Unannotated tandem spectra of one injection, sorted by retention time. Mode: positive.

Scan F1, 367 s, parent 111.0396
m/e & rel_int \\
79.020 & 3699 \\
88.022 & 4133 \\
96.996 & 806 \\
97.029 & 10000 \\
99.130 & 392 \\

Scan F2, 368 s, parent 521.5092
m/e & rel_int \\
117.090 & 2451 \\
269.926 & 2429 \\
451.947 & 3015 \\
454.930 & 2429 \\
486.818 & 3535 \\
498.482 & 3513 \\
501.800 & 2820 \\
507.500 & 10000 \\
509.503 & 2473 \\
519.323 & 3103 \\

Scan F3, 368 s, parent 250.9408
m/e & rel_int \\
158.931 & 1312 \\
204.935 & 1937 \\
214.914 & 1229 \\
215.922 & 1479 \\
216.935 & 2375 \\
225.037 & 1438 \\
232.965 & 1312 \\
234.942 & 3167 \\
248.943 & 1958 \\
250.939 & 10000 \\

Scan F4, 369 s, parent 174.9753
m/e & rel_int \\
85.102 & 1179 \\
97.957 & 1777 \\
138.960 & 1260 \\
139.040 & 1147 \\
148.074 & 953 \\
156.952 & 824 \\
174.973 & 10000 \\

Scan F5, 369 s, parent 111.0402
m/e & rel_int \\
79.017 & 2059 \\
79.034 & 1652 \\
88.023 & 4570 \\
97.029 & 10000 \\
100.036 & 3076 \\

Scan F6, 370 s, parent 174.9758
m/e & rel_int \\
151.934 & 1262 \\
156.924 & 1311 \\
156.960 & 4028 \\
157.976 & 1602 \\
159.080 & 1626 \\
163.106 & 2136 \\
174.974 & 10000 \\

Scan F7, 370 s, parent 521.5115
m/e & rel_int \\
247.931 & 3506 \\
250.910 & 2839 \\
295.190 & 3062 \\
468.784 & 3210 \\
498.486 & 10000 \\
498.990 & 3135 \\
501.033 & 2913 \\
507.500 & 9209 \\
508.009 & 7061 \\
516.517 & 2964 \\

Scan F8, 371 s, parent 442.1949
m/e & rel_int \\
307.264 & 1711 \\
363.312 & 2617 \\
401.165 & 3474 \\
401.209 & 1877 \\
419.177 & 6729 \\
420.171 & 2031 \\
422.170 & 2133 \\
437.186 & 10000 \\
440.361 & 1864 \\
442.191 & 3613 \\

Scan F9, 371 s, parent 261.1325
m/e & rel_int \\
139.091 & 737 \\
176.900 & 1176 \\
184.103 & 1255 \\
193.948 & 637 \\
237.260 & 319 \\
239.956 & 1016 \\
258.788 & 618 \\
259.139 & 179 \\
261.130 & 10000 \\

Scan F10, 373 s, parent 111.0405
m/e & rel_int \\
74.972 & 1504 \\
79.019 & 5151 \\
87.004 & 1735 \\
88.022 & 10000 \\
89.027 & 1639 \\
91.029 & 1531 \\
97.013 & 1965 \\
97.029 & 7534 \\
99.011 & 1517 \\
100.030 & 5815 \\

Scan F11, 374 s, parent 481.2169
m/e & rel_int \\
91.061 & 1272 \\
243.160 & 1741 \\
259.161 & 1364 \\
331.212 & 1741 \\
401.252 & 2108 \\
402.264 & 1351 \\
410.847 & 1547 \\
419.268 & 2715 \\
461.969 & 1226 \\
481.218 & 10000 \\

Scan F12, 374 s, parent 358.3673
m/e & rel_int \\
174.973 & 3384 \\
183.037 & 3679 \\
212.922 & 3792 \\
235.915 & 3235 \\
252.913 & 3123 \\
275.869 & 4202 \\
280.930 & 8325 \\
288.959 & 3308 \\
330.888 & 3494 \\
358.372 & 10000 \\

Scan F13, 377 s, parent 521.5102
m/e & rel_int \\
207.055 & 5376 \\
259.078 & 5884 \\
446.891 & 5713 \\
451.492 & 7017 \\
470.828 & 5503 \\
480.478 & 6807 \\
498.501 & 10000 \\
507.508 & 9033 \\
514.429 & 4749 \\
519.564 & 5210 \\

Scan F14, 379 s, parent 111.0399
m/e & rel_int \\
100.031 & 7461 \\
108.014 & 7847 \\
109.040 & 10000 \\

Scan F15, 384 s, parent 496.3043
m/e & rel_int \\
89.059 & 1893 \\
133.087 & 2285 \\
145.125 & 1370 \\
166.089 & 2500 \\
189.042 & 1476 \\
233.068 & 1917 \\
233.936 & 1941 \\
251.085 & 2644 \\
493.957 & 6333 \\
494.296 & 10000 \\

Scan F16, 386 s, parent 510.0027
m/e & rel_int \\
188.109 & 2922 \\
217.075 & 3000 \\
309.282 & 3667 \\
395.484 & 4717 \\
486.963 & 2820 \\
498.488 & 5615 \\
507.329 & 4487 \\
507.496 & 10000 \\
507.810 & 4204 \\
508.001 & 4358 \\

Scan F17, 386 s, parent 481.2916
m/e & rel_int \\
124.082 & 5698 \\
177.107 & 3865 \\
250.102 & 4463 \\
261.877 & 3826 \\
319.819 & 4302 \\
370.799 & 4224 \\
436.785 & 4143 \\
463.236 & 4861 \\
479.288 & 10000 \\
481.291 & 4900 \\

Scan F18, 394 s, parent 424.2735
m/e & rel_int \\
89.059 & 521 \\
161.064 & 536 \\
207.053 & 698 \\
290.852 & 470 \\
346.726 & 566 \\
355.210 & 521 \\
421.758 & 1501 \\
422.283 & 773 \\
422.764 & 632 \\
424.272 & 10000 \\

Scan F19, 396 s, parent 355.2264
m/e & rel_int \\
196.089 & 345 \\
225.075 & 345 \\
233.071 & 1805 \\
251.078 & 420 \\
277.096 & 995 \\
287.194 & 319 \\
308.905 & 590 \\
333.210 & 620 \\
333.712 & 316 \\
355.225 & 10000 \\

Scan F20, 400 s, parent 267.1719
m/e & rel_int \\
153.053 & 837 \\
161.067 & 1293 \\
183.080 & 1674 \\
189.048 & 756 \\
194.913 & 1086 \\
231.059 & 668 \\
233.071 & 873 \\
248.942 & 1086 \\
251.083 & 727 \\
267.174 & 10000 \\

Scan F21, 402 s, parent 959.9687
m/e & rel_int \\
249.112 & 916 \\
251.055 & 643 \\
275.205 & 651 \\
283.172 & 989 \\
319.184 & 643 \\
499.841 & 868 \\
925.785 & 651 \\
937.148 & 707 \\
955.568 & 916 \\
959.973 & 10000 \\

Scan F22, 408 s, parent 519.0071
m/e & rel_int \\
89.061 & 3049 \\
145.018 & 2137 \\
386.478 & 2490 \\
395.486 & 2007 \\
413.492 & 2583 \\
498.495 & 5371 \\
498.987 & 2659 \\
507.502 & 10000 \\
509.991 & 2230 \\
517.374 & 7266 \\

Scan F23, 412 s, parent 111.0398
m/e & rel_int \\
87.006 & 1099 \\
88.024 & 10000 \\
91.025 & 4148 \\
96.011 & 1058 \\
97.030 & 2330 \\
98.032 & 1191 \\
99.015 & 1427 \\
99.913 & 380 \\
100.012 & 1571 \\
100.033 & 1088 \\

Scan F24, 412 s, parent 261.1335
m/e & rel_int \\
143.045 & 679 \\
185.103 & 801 \\
203.067 & 679 \\
208.841 & 122 \\
236.029 & 693 \\
238.914 & 584 \\
239.932 & 1209 \\
251.158 & 679 \\
252.149 & 462 \\
261.132 & 10000 \\

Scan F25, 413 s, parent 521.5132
m/e & rel_int \\
195.102 & 2939 \\
233.082 & 3162 \\
348.996 & 2805 \\
461.490 & 2761 \\
498.490 & 2673 \\
498.528 & 2627 \\
507.506 & 10000 \\
507.999 & 4944 \\
508.031 & 4299 \\
516.513 & 3208 \\

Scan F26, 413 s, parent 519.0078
m/e & rel_int \\
199.134 & 2666 \\
233.070 & 2830 \\
337.168 & 2086 \\
404.495 & 2686 \\
498.497 & 2727 \\
506.310 & 2871 \\
507.496 & 10000 \\
507.992 & 3718 \\
510.007 & 2046 \\
517.368 & 5186 \\

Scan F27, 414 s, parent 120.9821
m/e & rel_int \\
84.960 & 10000 \\
84.980 & 889 \\
102.970 & 1708 \\
103.032 & 1047 \\
117.964 & 1406 \\
120.980 & 3457 \\

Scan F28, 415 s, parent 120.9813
m/e & rel_int \\
84.959 & 10000 \\
88.023 & 1578 \\
97.027 & 1394 \\
102.972 & 2788 \\
103.006 & 1198 \\
120.981 & 2085 \\

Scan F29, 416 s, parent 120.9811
m/e & rel_int \\
84.960 & 10000 \\
102.970 & 8774 \\
103.974 & 1091 \\
111.019 & 303 \\
120.981 & 3623 \\

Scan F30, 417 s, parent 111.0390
m/e & rel_int \\
79.017 & 2252 \\
88.023 & 10000 \\

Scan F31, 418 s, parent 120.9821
m/e & rel_int \\
84.959 & 10000 \\
84.982 & 1099 \\
85.016 & 774 \\
102.971 & 6812 \\
102.993 & 1578 \\
120.981 & 2306 \\

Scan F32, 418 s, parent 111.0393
m/e & rel_int \\
79.017 & 1409 \\
79.520 & 1437 \\
88.025 & 637 \\
90.526 & 10000 \\
99.532 & 6519 \\
100.511 & 1206 \\
108.514 & 1504 \\
108.536 & 1246 \\

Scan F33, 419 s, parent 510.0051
m/e & rel_int \\
113.095 & 4382 \\
188.110 & 4114 \\
341.179 & 3779 \\
359.164 & 4648 \\
373.862 & 4280 \\
456.283 & 5654 \\
480.466 & 3813 \\
498.492 & 10000 \\
499.141 & 4114 \\
507.499 & 9668 \\

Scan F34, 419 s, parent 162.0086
m/e & rel_int \\
116.968 & 1206 \\
125.987 & 1853 \\
144.165 & 529 \\
162.007 & 10000 \\

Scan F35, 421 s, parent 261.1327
m/e & rel_int \\
219.114 & 498 \\
225.893 & 1004 \\
227.934 & 1173 \\
238.985 & 895 \\
255.039 & 152 \\
259.038 & 523 \\
261.131 & 10000 \\

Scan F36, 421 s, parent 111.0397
m/e & rel_int \\
79.019 & 10000 \\
88.023 & 7222 \\
97.028 & 3269 \\

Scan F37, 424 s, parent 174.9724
m/e & rel_int \\
156.963 & 1289 \\
163.963 & 2307 \\
174.971 & 10000 \\

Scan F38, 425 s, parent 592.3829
m/e & rel_int \\
177.114 & 2681 \\
311.292 & 6660 \\
480.238 & 2412 \\
526.526 & 2227 \\
561.797 & 2454 \\
580.556 & 2454 \\
589.431 & 10000 \\
589.878 & 2620 \\
590.435 & 9009 \\
592.383 & 9053 \\

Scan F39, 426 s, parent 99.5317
m/e & rel_int \\
79.018 & 2417 \\
88.023 & 10000 \\
97.029 & 1284 \\
97.944 & 1271 \\

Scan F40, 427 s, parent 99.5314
m/e & rel_int \\
79.018 & 6636 \\
82.962 & 571 \\
88.006 & 3364 \\
88.023 & 10000 \\
91.861 & 667 \\
97.027 & 8413 \\

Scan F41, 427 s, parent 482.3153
m/e & rel_int \\
251.077 & 506 \\
277.091 & 572 \\
283.170 & 673 \\
283.893 & 658 \\
457.794 & 855 \\
479.302 & 987 \\
479.336 & 623 \\
479.803 & 678 \\
480.410 & 521 \\
482.316 & 10000 \\

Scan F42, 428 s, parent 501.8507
m/e & rel_int \\
218.099 & 6237 \\
277.097 & 8653 \\
293.220 & 5431 \\
325.121 & 6503 \\
377.212 & 7472 \\
421.227 & 5753 \\
427.300 & 10000 \\
456.281 & 6615 \\
479.801 & 6131 \\
493.846 & 6184 \\

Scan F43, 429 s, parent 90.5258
m/e & rel_int \\
88.023 & 10000 \\

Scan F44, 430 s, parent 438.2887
m/e & rel_int \\
177.120 & 634 \\
217.892 & 615 \\
233.069 & 634 \\
277.860 & 877 \\
287.124 & 640 \\
354.834 & 676 \\
413.252 & 603 \\
435.276 & 566 \\
435.775 & 1108 \\
438.288 & 10000 \\

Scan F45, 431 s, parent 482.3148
m/e & rel_int \\
141.166 & 8799 \\
233.082 & 10000 \\
290.903 & 6240 \\
307.194 & 8872 \\
328.248 & 7520 \\
352.795 & 6313 \\
375.893 & 8345 \\
449.301 & 7217 \\
460.269 & 7441 \\
465.222 & 6689 \\

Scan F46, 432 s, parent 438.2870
m/e & rel_int \\
139.052 & 1835 \\
252.947 & 1876 \\
264.210 & 2227 \\
325.137 & 2247 \\
354.840 & 1793 \\
411.183 & 1835 \\
418.180 & 1793 \\
435.272 & 2000 \\
435.782 & 2310 \\
438.287 & 10000 \\

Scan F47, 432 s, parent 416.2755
m/e & rel_int \\
95.081 & 3787 \\
252.931 & 2856 \\
294.204 & 3489 \\
313.199 & 4451 \\
314.208 & 3855 \\
331.215 & 8604 \\
341.407 & 3855 \\
413.770 & 4053 \\
414.226 & 3057 \\
416.277 & 10000 \\

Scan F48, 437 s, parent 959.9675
m/e & rel_int \\
115.080 & 2440 \\
133.091 & 1660 \\
312.863 & 2040 \\
450.741 & 1801 \\
499.724 & 1500 \\
569.334 & 1400 \\
767.116 & 1660 \\
891.647 & 2240 \\
956.660 & 2460 \\
959.961 & 10000 \\

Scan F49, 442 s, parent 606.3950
m/e & rel_int \\
249.120 & 1934 \\
279.132 & 1687 \\
389.383 & 2426 \\
483.270 & 1740 \\
595.902 & 2285 \\
603.365 & 2074 \\
603.445 & 9771 \\
603.911 & 2812 \\
604.448 & 6821 \\
606.393 & 10000 \\

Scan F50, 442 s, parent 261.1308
m/e & rel_int \\
120.083 & 1087 \\
131.084 & 1333 \\
150.098 & 667 \\
187.024 & 1130 \\
203.113 & 1072 \\
203.927 & 1898 \\
220.913 & 956 \\
249.142 & 1406 \\
253.179 & 971 \\
261.131 & 10000 \\

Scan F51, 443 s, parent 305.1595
m/e & rel_int \\
135.121 & 1114 \\
213.088 & 981 \\
278.126 & 292 \\
303.142 & 1101 \\
303.290 & 849 \\
305.161 & 10000 \\

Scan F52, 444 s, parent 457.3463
m/e & rel_int \\
135.117 & 1870 \\
157.103 & 1364 \\
217.159 & 1381 \\
280.926 & 1609 \\
378.374 & 1259 \\
386.783 & 1626 \\
388.967 & 1433 \\
399.281 & 1381 \\
455.338 & 10000 \\
457.341 & 5771 \\

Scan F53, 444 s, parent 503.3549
m/e & rel_int \\
285.124 & 1631 \\
301.124 & 1876 \\
307.241 & 1241 \\
313.247 & 1414 \\
369.212 & 1284 \\
429.320 & 2886 \\
471.329 & 10000 \\
472.327 & 4272 \\
501.371 & 4387 \\
503.355 & 8184 \\

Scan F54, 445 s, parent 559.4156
m/e & rel_int \\
122.032 & 1801 \\
178.085 & 1573 \\
218.097 & 1696 \\
221.140 & 1538 \\
367.451 & 2185 \\
395.208 & 1731 \\
423.315 & 1609 \\
502.001 & 1399 \\
508.841 & 1661 \\
559.417 & 10000 \\

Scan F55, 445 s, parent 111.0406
m/e & rel_int \\
79.017 & 2358 \\
90.527 & 10000 \\
96.007 & 3550 \\
99.528 & 461 \\
108.517 & 352 \\

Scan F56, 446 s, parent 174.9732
m/e & rel_int \\
113.988 & 2922 \\
127.942 & 3140 \\
131.039 & 2646 \\
156.961 & 4031 \\
156.985 & 2708 \\
157.962 & 2000 \\
174.970 & 10000 \\

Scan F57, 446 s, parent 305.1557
m/e & rel_int \\
248.946 & 1602 \\
259.085 & 2059 \\
260.905 & 481 \\
305.158 & 10000 \\

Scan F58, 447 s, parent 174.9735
m/e & rel_int \\
138.930 & 1815 \\
156.966 & 1455 \\
174.973 & 10000 \\

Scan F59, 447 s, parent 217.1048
m/e & rel_int \\
94.040 & 3835 \\
165.927 & 4758 \\
175.983 & 4077 \\
177.127 & 4077 \\
200.070 & 1942 \\
217.106 & 10000 \\

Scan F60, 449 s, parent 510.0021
m/e & rel_int \\
174.071 & 2345 \\
247.934 & 2318 \\
329.166 & 2102 \\
339.294 & 2156 \\
362.931 & 1941 \\
395.482 & 1914 \\
435.769 & 2561 \\
506.827 & 1887 \\
507.439 & 2156 \\
507.504 & 10000 \\

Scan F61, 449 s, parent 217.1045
m/e & rel_int \\
97.961 & 517 \\
174.983 & 2988 \\
197.813 & 517 \\
200.922 & 2500 \\
217.103 & 10000 \\

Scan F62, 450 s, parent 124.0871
m/e & rel_int \\
123.093 & 2189 \\
123.806 & 690 \\
124.087 & 10000 \\
124.112 & 1431 \\

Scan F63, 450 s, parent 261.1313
m/e & rel_int \\
219.052 & 1726 \\
242.892 & 1666 \\
243.937 & 972 \\
261.133 & 10000 \\

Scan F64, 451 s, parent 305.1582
m/e & rel_int \\
88.952 & 1583 \\
227.074 & 1796 \\
256.891 & 965 \\
303.128 & 1544 \\
305.160 & 10000 \\

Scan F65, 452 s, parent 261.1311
m/e & rel_int \\
83.047 & 1195 \\
184.885 & 603 \\
217.863 & 883 \\
221.931 & 1410 \\
249.161 & 1044 \\
252.929 & 1022 \\
261.133 & 10000 \\

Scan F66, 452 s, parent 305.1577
m/e & rel_int \\
203.114 & 2233 \\
262.188 & 2280 \\
284.931 & 1639 \\
305.155 & 10000 \\

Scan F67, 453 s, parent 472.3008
m/e & rel_int \\
133.102 & 2639 \\
240.107 & 2690 \\
252.023 & 2269 \\
320.896 & 2006 \\
359.152 & 1688 \\
416.770 & 1715 \\
420.247 & 2031 \\
428.838 & 3403 \\
470.792 & 2269 \\
472.306 & 10000 \\

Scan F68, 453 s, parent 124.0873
m/e & rel_int \\
105.129 & 266 \\
124.087 & 10000 \\

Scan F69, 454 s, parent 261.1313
m/e & rel_int \\
162.103 & 1346 \\
190.145 & 288 \\
195.907 & 1362 \\
224.937 & 865 \\
238.913 & 1587 \\
239.941 & 1331 \\
261.130 & 10000 \\

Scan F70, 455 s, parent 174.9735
m/e & rel_int \\
130.038 & 4045 \\
155.322 & 837 \\
174.975 & 10000 \\

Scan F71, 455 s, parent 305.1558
m/e & rel_int \\
149.010 & 1548 \\
218.942 & 2766 \\
238.919 & 1649 \\
296.824 & 1472 \\
305.159 & 10000 \\

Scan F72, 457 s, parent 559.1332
m/e & rel_int \\
89.058 & 638 \\
134.102 & 746 \\
235.073 & 812 \\
422.223 & 944 \\
433.298 & 920 \\
466.816 & 795 \\
485.919 & 646 \\
545.102 & 820 \\
557.368 & 762 \\
559.128 & 10000 \\

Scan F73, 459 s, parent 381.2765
m/e & rel_int \\
140.833 & 452 \\
161.065 & 1271 \\
197.130 & 1582 \\
259.039 & 689 \\
287.087 & 667 \\
313.175 & 1087 \\
331.227 & 883 \\
361.861 & 1055 \\
379.130 & 463 \\
381.276 & 10000 \\

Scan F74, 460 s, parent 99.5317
m/e & rel_int \\
79.030 & 9254 \\
88.023 & 9913 \\
88.118 & 2710 \\
97.030 & 10000 \\

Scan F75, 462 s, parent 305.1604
m/e & rel_int \\
121.849 & 517 \\
217.881 & 1781 \\
241.230 & 2385 \\
286.916 & 1868 \\
305.157 & 10000 \\

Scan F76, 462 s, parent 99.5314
m/e & rel_int \\
88.023 & 6250 \\
90.527 & 10000 \\
92.106 & 399 \\
99.529 & 3057 \\

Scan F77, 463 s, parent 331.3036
m/e & rel_int \\
131.089 & 2266 \\
205.244 & 363 \\
221.219 & 2537 \\
240.887 & 2417 \\
329.221 & 3203 \\
331.304 & 10000 \\

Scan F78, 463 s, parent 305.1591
m/e & rel_int \\
184.094 & 4453 \\
236.768 & 729 \\
285.106 & 2590 \\
286.282 & 2267 \\
303.175 & 2590 \\
305.162 & 10000 \\

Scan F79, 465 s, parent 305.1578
m/e & rel_int \\
267.161 & 1248 \\
291.461 & 981 \\
305.158 & 10000 \\

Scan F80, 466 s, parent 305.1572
m/e & rel_int \\
140.969 & 376 \\
159.115 & 1127 \\
278.920 & 1503 \\
284.177 & 1545 \\
303.158 & 1482 \\
305.153 & 10000 \\

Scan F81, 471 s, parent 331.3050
m/e & rel_int \\
77.003 & 8576 \\
83.080 & 9581 \\
271.143 & 7732 \\
292.905 & 6811 \\
295.180 & 10000 \\
307.134 & 5213 \\
307.292 & 4791 \\
313.287 & 4623 \\
314.290 & 4958 \\
331.304 & 7564 \\

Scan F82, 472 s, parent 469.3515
m/e & rel_int \\
199.153 & 931 \\
211.144 & 899 \\
231.176 & 578 \\
392.330 & 650 \\
407.318 & 650 \\
417.323 & 826 \\
424.730 & 754 \\
449.343 & 1340 \\
453.348 & 915 \\
469.349 & 10000 \\

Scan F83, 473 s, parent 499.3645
m/e & rel_int \\
239.243 & 1473 \\
278.200 & 1547 \\
295.195 & 1437 \\
381.274 & 1179 \\
399.292 & 1621 \\
442.367 & 1215 \\
465.391 & 1473 \\
497.323 & 1694 \\
497.366 & 2247 \\
499.367 & 10000 \\

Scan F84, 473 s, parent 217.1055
m/e & rel_int \\
176.102 & 2693 \\
191.019 & 2573 \\
191.128 & 2515 \\
200.926 & 2988 \\
217.103 & 10000 \\

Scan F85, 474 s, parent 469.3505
m/e & rel_int \\
116.985 & 2378 \\
268.835 & 1548 \\
273.840 & 1576 \\
385.802 & 831 \\
414.826 & 2092 \\
422.783 & 2350 \\
433.767 & 2292 \\
436.015 & 2837 \\
451.813 & 1548 \\
469.348 & 10000 \\

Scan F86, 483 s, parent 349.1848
m/e & rel_int \\
109.065 & 2292 \\
205.908 & 2167 \\
219.890 & 453 \\
268.246 & 1763 \\
313.295 & 1083 \\
331.305 & 1486 \\
347.189 & 2091 \\
349.184 & 10000 \\

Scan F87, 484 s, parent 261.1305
m/e & rel_int \\
125.083 & 571 \\
238.916 & 1547 \\
244.124 & 1244 \\
261.133 & 10000 \\

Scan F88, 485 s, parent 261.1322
m/e & rel_int \\
220.906 & 448 \\
236.894 & 1138 \\
261.132 & 10000 \\

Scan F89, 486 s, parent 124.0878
m/e & rel_int \\
123.094 & 1055 \\
124.036 & 711 \\
124.087 & 10000 \\
124.170 & 879 \\

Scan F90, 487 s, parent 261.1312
m/e & rel_int \\
111.117 & 1104 \\
184.889 & 970 \\
202.936 & 792 \\
261.132 & 10000 \\

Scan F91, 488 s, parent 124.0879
m/e & rel_int \\
97.078 & 445 \\
124.088 & 10000 \\

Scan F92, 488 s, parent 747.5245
m/e & rel_int \\
587.407 & 582 \\
605.421 & 1852 \\
606.433 & 756 \\
647.434 & 10000 \\
648.444 & 1349 \\
715.492 & 1141 \\
717.487 & 593 \\
743.593 & 560 \\
745.506 & 895 \\
747.524 & 8491 \\

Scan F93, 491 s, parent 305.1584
m/e & rel_int \\
262.848 & 1302 \\
263.050 & 863 \\
285.276 & 1058 \\
286.284 & 3044 \\
288.934 & 1400 \\
303.292 & 1677 \\
305.157 & 10000 \\

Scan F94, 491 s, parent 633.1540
m/e & rel_int \\
133.103 & 1737 \\
271.153 & 2035 \\
302.842 & 1613 \\
332.723 & 1613 \\
461.035 & 1936 \\
552.739 & 2507 \\
561.048 & 2035 \\
631.432 & 1687 \\
631.472 & 2333 \\
633.148 & 10000 \\

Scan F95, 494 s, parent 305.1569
m/e & rel_int \\
280.838 & 1031 \\
281.914 & 704 \\
292.168 & 668 \\
301.095 & 1056 \\
305.159 & 10000 \\

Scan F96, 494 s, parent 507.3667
m/e & rel_int \\
179.039 & 545 \\
251.124 & 619 \\
253.989 & 493 \\
280.850 & 692 \\
387.263 & 1268 \\
414.791 & 828 \\
431.409 & 566 \\
449.315 & 912 \\
505.371 & 807 \\
507.364 & 10000 \\

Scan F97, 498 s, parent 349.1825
m/e & rel_int \\
206.196 & 998 \\
278.915 & 1189 \\
295.901 & 892 \\
331.302 & 2166 \\
347.163 & 1316 \\
349.182 & 10000 \\

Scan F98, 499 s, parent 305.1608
m/e & rel_int \\
162.905 & 1168 \\
172.002 & 897 \\
238.915 & 812 \\
281.900 & 214 \\
285.276 & 1495 \\
305.156 & 10000 \\

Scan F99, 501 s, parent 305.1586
m/e & rel_int \\
162.907 & 2421 \\
185.886 & 1050 \\
218.751 & 167 \\
222.862 & 761 \\
245.134 & 183 \\
251.099 & 1781 \\
303.183 & 1385 \\
305.156 & 10000 \\

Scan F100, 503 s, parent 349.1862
m/e & rel_int \\
184.891 & 2693 \\
300.847 & 562 \\
303.155 & 1569 \\
320.904 & 1686 \\
349.188 & 10000 \\

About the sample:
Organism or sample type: Homo sapiens
MS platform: maXis
Study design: Skin swabs from healthy women were analysed by LC-MS/MS to study chemical changes on facial skin relevant to a beauty product. Samples come from several skin sites (A and B series, sites 01-03) across panelists and plates, with blanks and a reference personal care product.
Clinical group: healthy
Material: facial skin swab
Method: C18 reverse phase, ESI positive, maXis
Extract: ethanol-water 1:1
Project: Shiseido skin samples
Repository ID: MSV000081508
